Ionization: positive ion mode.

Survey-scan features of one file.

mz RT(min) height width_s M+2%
165.988 15.25 5.5e1 6 -
550.530 15.25 5.0e1 7 -
824.545 15.25 4.5e1 8 -
101.506 15.25 4.1e1 33 -
593.584 15.25 4.0e1 10 -
624.630 15.25 3.6e1 3 -
520.483 15.25 3.1e1 7 -
825.538 15.25 3.1e1 7 -
471.324 15.26 7.3e1 12 -
272.118 15.26 5.8e1 5 -
144.982 15.26 4.9e1 19 -
512.507 15.26 3.9e1 4 -
265.111 15.26 3.4e1 6 -
670.628 15.26 2.0e1 6 -
588.539 15.26 3.0e1 7 -
113.014 15.27 9.6e1 45 -
646.622 15.27 3.5e1 6 -
539.538 15.27 3.1e1 3 -
539.186 15.27 2.6e1 3 -
146.985 15.27 2.5e1 7 -
245.880 15.28 4.0e1 8 -
574.533 15.28 3.2e1 3 -
526.534 15.28 2.9e1 6 -
632.608 15.28 2.7e1 4 -
549.514 15.28 2.7e1 8 -
538.529 15.29 5.4e1 8 -
223.990 15.29 4.2e1 6 -
551.529 15.29 3.1e1 4 -
652.659 15.29 2.9e1 6 -
674.654 15.29 2.7e1 3 -
484.477 15.29 2.4e1 2 -
357.293 15.30 4.2e1 4 -
799.523 15.30 3.8e1 11 -
534.495 15.30 3.8e1 5 -
568.576 15.30 3.6e1 15 -
636.632 15.30 3.6e1 6 -
657.247 15.30 3.3e1 3 -
485.283 15.30 3.3e1 5 -
630.596 15.30 2.3e1 5 -
528.536 15.30 2.2e1 7 -
559.128 15.31 5.6e1 4 -
641.249 15.31 5.2e1 2 -
265.250 15.31 4.1e1 3 -
625.261 15.31 4.1e1 3 -
604.566 15.31 3.8e1 2 -
553.553 15.31 2.9e1 5 -
498.498 15.31 2.9e1 4 -
614.547 15.31 2.5e1 4 -
974.534 15.31 2.4e1 4 -
635.618 15.31 2.2e1 5 -
968.558 15.31 2.2e1 3 -
256.907 15.31 2.0e1 8 -
463.297 15.31 8.6e1 3 -
580.570 15.31 4.5e1 8 -
649.192 15.31 4.2e1 2 -
496.475 15.31 3.9e1 3 -
479.292 15.31 3.7e1 3 -
542.206 15.31 3.0e1 5 -
616.568 15.31 3.0e1 4 -
601.408 15.31 2.9e1 5 -
539.528 15.31 2.2e1 7 -
579.565 15.31 2.1e1 3 -
441.315 15.32 1.0e2 4 -
453.783 15.32 3.1e1 3 -
525.515 15.32 2.5e1 7 -
270.275 15.33 5.6e1 3 -
536.508 15.33 5.3e1 8 -
145.957 15.33 5.0e1 5 -
540.536 15.33 4.2e1 3 -
505.241 15.33 4.2e1 15 -
537.514 15.33 3.6e1 11 -
413.259 15.33 2.4e1 9 -
509.269 15.33 2.3e1 8 -
603.415 15.33 2.2e1 7 -
686.649 15.33 2.2e1 3 -
664.678 15.33 2.1e1 5 -
617.415 15.34 6.0e1 3 -
633.419 15.34 4.5e1 4 -
314.273 15.34 3.3e1 7 -
245.879 15.34 3.3e1 8 -
615.402 15.34 2.3e1 5 -
511.501 15.34 2.3e1 4 -
427.295 15.35 8.2e1 11 -
599.398 15.35 5.0e1 7 -
284.909 15.35 4.4e1 36 -
633.403 15.35 3.1e1 4 -
586.534 15.35 2.5e1 5 -
561.511 15.35 2.2e1 8 -
140.995 15.36 8.2e1 9 -
223.987 15.36 4.0e1 22 -
572.511 15.36 2.8e1 5 -
100.956 15.36 2.7e1 13 -
607.595 15.36 2.6e1 9 -
558.494 15.36 2.4e1 6 -
587.540 15.36 2.1e1 5 -
564.543 15.36 5.1e1 22 -
634.618 15.36 4.7e1 15 -
520.482 15.36 3.3e1 20 -
467.272 15.36 2.3e1 8 -
422.343 15.36 2.0e1 3 -
